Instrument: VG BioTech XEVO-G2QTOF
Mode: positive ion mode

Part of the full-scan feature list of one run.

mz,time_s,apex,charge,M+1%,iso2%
465.172,632,1.9e2,-,-,-
279.233,632,1.3e2,-,-,-
182.961,633,2.4e2,-,-,-
169.084,633,1.7e2,-,-,-
91.502,633,3.2e2,-,-,-
284.269,633,1.5e2,-,-,-
148.063,633,1.3e2,-,-,-
142.988,633,1.2e2,-,-,-
149.022,633,1.6e2,-,-,-
156.990,633,1.8e2,-,-,-
190.955,633,1.6e2,-,-,-
111.116,634,1.3e2,-,-,-
623.254,635,1.4e2,-,-,-
190.959,635,2.1e2,-,-,-
94.044,635,1.2e2,-,-,-
283.264,635,7.2e2,1,20,-
182.958,635,1.7e2,-,-,-
112.520,636,3.6e2,-,-,-
140.998,636,1.2e2,-,-,-
128.107,636,2.9e2,-,-,-
156.990,636,1.8e2,-,-,-
313.277,636,1.4e2,-,-,-
178.994,636,1.3e2,-,-,-
188.954,636,1.6e2,-,-,-
131.536,637,1.4e2,-,-,-
223.993,637,3.3e2,-,-,-
111.521,637,6.7e2,-,-,-
186.985,637,2.5e2,-,-,-
267.267,638,2.7e2,-,-,-
169.086,638,1.5e2,-,-,-
91.497,638,1.2e2,-,-,-
223.989,638,4.2e2,-,-,-
91.506,638,2.6e2,-,-,-
284.909,638,2.6e2,-,-,-
132.533,638,1.5e2,-,-,-
149.927,638,1.5e2,-,-,-
149.022,639,1.2e2,-,-,-
284.262,639,1.3e2,-,-,-
281.247,639,1.4e2,-,-,-
90.510,639,2.8e2,-,-,-
140.994,640,3.4e2,-,-,-
182.962,640,2.4e2,-,-,-
147.933,640,1.8e2,-,-,-
190.956,640,1.6e2,-,-,-
186.982,640,3.3e2,-,-,-
178.992,640,1.3e2,-,-,-
431.259,640,1.2e2,-,-,-
176.089,640,1.4e2,-,-,-
163.037,640,1.2e2,-,-,-
139.988,640,5.5e2,-,-,-
113.017,640,3.2e2,-,-,-
128.105,640,2.2e2,-,-,-
91.502,641,3.8e2,-,-,-
267.271,641,2.7e2,-,-,-
158.119,641,1.2e2,-,-,-
109.519,641,1.2e2,-,-,-
128.109,641,2.5e2,-,-,-
131.535,641,2.4e2,-,-,-
160.097,641,1.6e2,-,-,-
130.050,641,1.5e2,-,-,-
283.258,643,4.5e2,-,-,-
158.116,643,2.0e2,-,-,-
148.060,643,1.6e2,-,-,-
99.512,643,1.4e2,-,-,-
226.182,643,1.4e2,-,-,-
338.280,643,2.1e2,-,-,-
223.991,643,1.8e2,-,-,-
160.984,643,1.3e2,-,-,-
200.166,643,1.2e2,-,-,-
85.077,643,2.0e2,-,-,-
268.272,643,1.4e2,-,-,-
195.995,643,1.2e2,-,-,-
91.505,644,2.8e2,-,-,-
284.911,644,2.4e2,-,-,-
90.506,644,6.7e2,-,-,-
283.269,644,3.7e2,1,27,-
188.956,644,2.5e2,-,-,-
112.518,644,5.0e2,-,-,-
223.986,644,2.2e2,-,-,-
101.072,644,1.8e2,-,-,-
101.070,644,2.1e2,-,-,-
286.905,644,1.6e2,-,-,-
171.149,644,1.6e2,-,-,-
240.163,644,1.4e2,-,-,-
263.233,645,1.5e2,-,-,-
131.533,645,3.5e2,-,-,-
141.983,645,2.6e2,-,-,-
156.986,645,1.8e2,-,-,-
338.272,645,1.6e2,-,-,-
281.254,645,1.5e2,-,-,-
171.142,645,1.4e2,-,-,-
431.257,646,2.3e2,-,-,-
102.127,646,1.8e2,-,-,-
255.238,646,1.3e2,-,-,-
281.246,647,2.2e2,-,-,-
255.231,647,2.2e2,-,-,-
113.020,647,2.0e2,-,-,-
142.126,648,2.5e2,-,-,-
1214.489,648,1.7e2,1,37,-
101.072,648,1.5e2,-,-,-
449.267,648,1.3e2,-,-,-
1213.516,649,1.8e2,-,-,-
337.279,651,6.3e2,-,-,-
255.227,651,2.0e2,-,-,-
363.307,651,1.4e2,-,-,-
280.270,651,1.3e2,-,-,-
128.105,652,3.4e2,-,-,-
547.361,652,2.6e2,-,-,-
381.078,652,2.6e2,-,-,-
97.099,652,1.2e2,-,-,-
301.032,653,1.2e2,-,-,-
227.201,653,2.5e2,-,-,-
182.960,653,1.5e2,-,-,-
139.989,653,1.3e2,-,-,-
466.394,654,2.1e2,-,-,-
295.225,654,2.0e2,-,-,-
111.117,654,2.0e2,-,-,-
247.239,654,1.8e2,-,-,-
702.539,654,1.5e2,-,-,-
263.231,654,1.4e2,-,-,-
373.265,654,1.4e2,-,-,-
526.415,654,1.3e2,-,-,-
280.260,654,1.2e2,-,-,-
268.268,655,5.4e2,-,-,-
465.380,655,3.4e2,-,-,-
623.286,655,2.2e2,-,-,-
466.413,655,2.2e2,-,-,-
182.963,655,2.0e2,-,-,-
177.054,655,1.9e2,-,-,-
223.064,655,1.6e2,-,-,-
111.114,655,1.5e2,-,-,-
658.510,655,1.4e2,-,-,-
767.502,655,2.0e2,-,-,-
394.349,655,1.9e2,-,-,-
373.257,655,1.8e2,-,-,-
95.084,655,1.6e2,-,-,-
205.085,655,1.6e2,-,-,-
282.252,655,1.6e2,-,-,-
153.138,655,1.5e2,-,-,-
182.983,655,1.3e2,-,-,-
609.245,655,1.3e2,-,-,-
299.256,655,1.2e2,-,-,-
297.245,656,6.1e2,-,-,-
279.234,656,5.4e2,-,-,-
591.389,656,3.8e2,1,45,-
333.299,656,3.4e2,1,31,-
570.458,656,2.5e2,-,-,-
109.101,656,2.2e2,-,-,-
181.121,656,1.7e2,-,-,-
614.485,656,1.6e2,1,49,-
280.234,656,1.6e2,-,-,-
394.362,656,1.3e2,-,-,-
377.325,656,6.5e2,-,-,-
110.020,656,5.3e2,-,-,-
415.282,656,4.9e2,-,-,-
255.231,656,4.8e2,-,-,-
591.404,656,2.1e2,-,-,-
235.134,656,2.0e2,-,-,-
241.212,656,2.0e2,-,-,-
443.338,656,1.5e2,-,-,-
100.075,656,1.4e2,-,-,-
460.317,656,1.4e2,-,-,-
130.160,656,1.3e2,-,-,-
249.257,657,6.1e2,-,-,-
459.303,657,5.0e2,-,-,-
547.361,657,4.1e2,1,45,-
482.405,657,3.7e2,-,-,-
415.277,657,3.1e2,-,-,-
526.424,657,2.5e2,-,-,-
121.063,657,2.1e2,-,-,-
202.176,657,2.0e2,-,-,-
127.111,657,1.7e2,-,-,-
509.417,657,1.5e2,-,-,-
195.120,657,1.3e2,-,-,-
518.371,657,1.2e2,-,-,-
503.332,657,4.1e2,-,-,-
421.354,657,4.1e2,1,30,-
371.253,657,4.1e2,-,-,-
591.379,657,2.6e2,-,-,-
635.422,657,2.5e2,-,-,-
268.080,657,2.4e2,-,-,-
269.247,657,2.2e2,-,-,-
372.261,657,1.8e2,-,-,-
97.103,657,1.7e2,-,-,-
279.158,657,1.6e2,-,-,-
89.505,657,1.5e2,-,-,-
321.212,658,3.0e2,-,-,-
335.197,658,2.7e2,-,-,-
438.374,658,2.3e2,-,-,-
441.124,658,1.2e2,-,-,-
171.147,659,6.1e2,-,-,-
282.248,659,3.3e2,-,-,-
279.095,659,2.9e2,-,-,-
549.170,659,2.8e2,-,-,-
723.458,659,2.3e2,-,-,-
169.082,659,2.0e2,-,-,-
438.387,659,1.8e2,-,-,-
416.276,659,1.7e2,-,-,-
309.195,659,1.4e2,-,-,-
461.314,659,1.3e2,-,-,-
170.097,660,2.7e2,-,-,-
124.084,660,2.6e2,-,-,-
207.162,660,2.5e2,-,-,-
102.091,660,1.7e2,-,-,-
711.359,660,1.3e2,-,-,-
351.187,660,1.2e2,-,-,-
241.163,661,1.9e2,-,-,-
469.254,661,1.4e2,-,-,-
202.181,662,3.8e2,-,-,-
295.225,662,3.7e2,-,-,-
525.221,662,2.5e2,-,-,-
236.144,662,2.4e2,-,-,-
112.085,662,2.0e2,-,-,-
309.209,662,1.5e2,-,-,-
235.139,662,1.3e2,-,-,-
140.112,662,1.3e2,-,-,-
153.134,663,3.1e2,-,-,-
356.352,663,2.9e2,-,-,-
611.335,663,2.3e2,-,-,-
343.228,663,2.2e2,-,-,-
315.255,663,1.7e2,-,-,-
565.149,663,1.3e2,-,-,-
102.076,663,1.3e2,-,-,-
723.473,663,1.2e2,-,-,-
254.152,664,2.7e2,-,-,-
112.017,664,2.0e2,-,-,-
100.075,664,1.9e2,-,-,-
153.141,664,1.8e2,-,-,-
184.135,664,1.3e2,-,-,-
611.319,665,2.0e2,-,-,-
391.285,665,2.0e2,-,-,-
636.259,666,2.0e2,-,-,-
233.076,666,1.6e2,-,-,-
198.146,668,3.6e2,-,-,-
282.227,668,2.4e2,-,-,-
136.022,668,2.2e2,-,-,-
349.176,668,2.2e2,-,-,-
354.416,668,1.8e2,-,-,-
767.489,668,1.4e2,-,-,-
88.076,668,1.3e2,-,-,-
624.262,669,5.2e2,-,-,-
607.254,671,5.2e2,-,-,-
130.163,671,1.4e2,-,-,-
200.164,673,6.4e2,-,-,-
207.158,673,2.6e2,-,-,-
589.246,673,2.2e2,-,-,-
649.430,673,1.8e2,-,-,-
251.186,673,1.2e2,-,-,-
283.264,674,3.6e2,-,-,-
385.272,674,2.5e2,-,-,-
431.168,674,1.6e2,-,-,-
349.183,674,1.5e2,-,-,-
143.124,676,2.7e2,-,-,-
70.063,676,1.8e2,-,-,-
189.959,676,1.4e2,-,-,-
423.293,677,1.4e2,-,-,-
423.307,678,3.3e2,-,-,-
279.100,678,1.4e2,-,-,-
622.277,679,4.5e2,-,-,-
624.298,679,3.2e2,-,-,-
565.143,679,2.7e2,1,55,-
112.087,679,2.6e2,-,-,-
142.097,679,2.4e2,-,-,-
212.133,679,1.6e2,-,-,-
171.139,679,1.6e2,-,-,-
632.118,679,1.4e2,-,-,-
399.191,679,1.4e2,-,-,-
353.210,679,1.4e2,-,-,-
423.321,679,1.4e2,-,-,-
511.250,679,1.3e2,-,-,-
242.171,679,1.2e2,-,-,-
184.985,680,2.2e2,-,-,-
413.177,680,2.0e2,-,-,-
170.093,680,1.9e2,-,-,-
507.217,680,1.7e2,-,-,-
146.980,680,4.8e2,-,-,-
351.192,680,3.3e2,-,-,-
70.066,680,2.8e2,-,-,-
363.155,680,1.9e2,-,-,-
610.193,680,1.8e2,-,-,-
251.179,680,1.5e2,-,-,-
169.086,680,1.5e2,-,-,-
509.223,680,1.4e2,-,-,-
129.111,681,2.6e2,-,-,-
367.186,681,2.6e2,-,-,-
198.147,681,2.5e2,-,-,-
124.111,681,1.8e2,-,-,-
234.960,681,1.5e2,-,-,-
202.178,683,5.6e2,-,-,-
321.129,683,1.6e2,-,-,-
622.278,685,4.2e2,-,-,-
638.260,685,1.8e2,-,-,-
425.164,686,1.2e2,-,-,-
187.126,687,2.4e2,-,-,-
524.357,687,1.9e2,-,-,-
353.202,687,1.7e2,-,-,-
212.128,687,1.5e2,-,-,-
284.295,688,6.8e2,-,-,-
985.638,688,4.8e2,1,73,-
534.815,688,3.2e2,-,-,-
942.632,688,2.8e2,1,55,-
556.333,688,1.8e2,-,-,-
112.019,688,1.2e2,-,-,-
490.291,689,7.4e2,2,50,-
231.098,689,2.1e2,-,-,-
350.181,689,1.6e2,-,-,-
182.186,689,1.4e2,-,-,-
1029.651,689,1.4e2,-,-,-
71.085,689,1.3e2,-,-,-
501.837,692,3.7e2,-,-,-
534.322,692,2.7e2,-,-,-
236.142,692,2.7e2,-,-,-
523.854,692,2.6e2,-,-,-
479.827,692,2.4e2,-,-,-
227.183,692,1.5e2,-,-,-
471.317,692,1.4e2,-,-,-
810.542,692,5.6e2,1,34,-
766.526,692,3.8e2,-,-,-
645.260,692,2.3e2,-,-,-
613.511,692,1.8e2,-,-,-
767.504,692,1.8e2,-,-,-
381.168,692,1.5e2,-,-,-
212.123,692,1.4e2,-,-,-
657.541,692,1.2e2,-,-,-
722.498,693,5.0e2,1,28,-
898.581,693,4.0e2,1,35,-
367.190,693,3.4e2,-,-,-
140.109,693,2.5e2,-,-,-
458.321,693,1.7e2,-,-,-
679.440,693,1.5e2,-,-,-
855.548,693,1.4e2,-,-,-
502.342,694,3.5e2,-,-,-
612.496,694,2.5e2,-,-,-
112.015,694,1.6e2,-,-,-
678.477,695,3.6e2,-,-,-
700.557,695,3.0e2,-,-,-
546.394,695,2.8e2,-,-,-
509.235,695,2.2e2,-,-,-
279.094,695,2.1e2,-,-,-
184.132,695,2.0e2,-,-,-
321.128,695,1.7e2,-,-,-
291.137,695,1.3e2,-,-,-
568.484,696,4.8e2,-,-,-
468.275,696,2.4e2,2,54,-
679.468,696,1.9e2,-,-,-
363.143,696,1.8e2,-,-,-
590.390,696,1.8e2,1,59,-
414.297,696,1.4e2,-,-,-
457.332,696,7.3e2,1,22,19
413.301,696,5.7e2,-,-,-
130.158,696,4.0e2,-,-,-
942.613,696,3.1e2,-,-,-
143.128,696,2.4e2,-,-,-
191.961,696,2.1e2,-,-,-
612.520,696,2.1e2,-,-,-
591.412,696,2.0e2,-,-,-
170.097,696,1.8e2,-,-,-
201.169,697,1.5e2,-,-,-
281.247,697,1.4e2,-,-,-
235.180,699,2.0e2,-,-,-
744.588,699,1.7e2,-,-,-
112.089,700,2.0e2,-,-,-
354.400,700,1.5e2,-,-,-
146.982,700,3.7e2,-,-,-
236.145,700,2.1e2,-,-,-
810.531,700,1.7e2,-,-,-
507.223,700,1.3e2,-,-,-
353.208,701,4.0e2,-,-,-
236.140,701,2.5e2,-,-,-
589.395,701,2.0e2,-,-,-
369.201,701,1.9e2,-,-,-
100.073,701,1.5e2,-,-,-
212.130,701,1.3e2,-,-,-
429.239,701,3.4e2,-,-,-
458.273,701,2.5e2,-,-,-
399.194,701,1.4e2,-,-,-
277.103,701,1.4e2,-,-,-
102.074,701,1.2e2,-,-,-
335.198,702,5.3e2,-,-,-
541.217,702,3.6e2,-,-,-
809.536,702,2.6e2,-,-,-
565.147,702,2.5e2,-,-,-
381.169,702,2.3e2,-,-,-
321.134,702,2.0e2,-,-,-
100.076,702,1.7e2,-,-,-
425.154,702,1.7e2,-,-,-
413.156,702,1.6e2,-,-,-
413.178,702,1.5e2,-,-,-
353.190,702,1.5e2,-,-,-
379.148,702,1.2e2,-,-,-
391.273,702,1.2e2,-,-,-
289.140,703,4.2e2,-,-,-
363.156,703,3.7e2,-,-,-
383.175,703,2.0e2,-,-,-
429.252,703,1.8e2,-,-,-
149.021,703,1.8e2,-,-,-
419.317,703,5.3e2,-,-,-
677.450,703,2.8e2,-,-,-
512.301,703,1.5e2,-,-,-
457.274,704,6.8e2,-,-,-
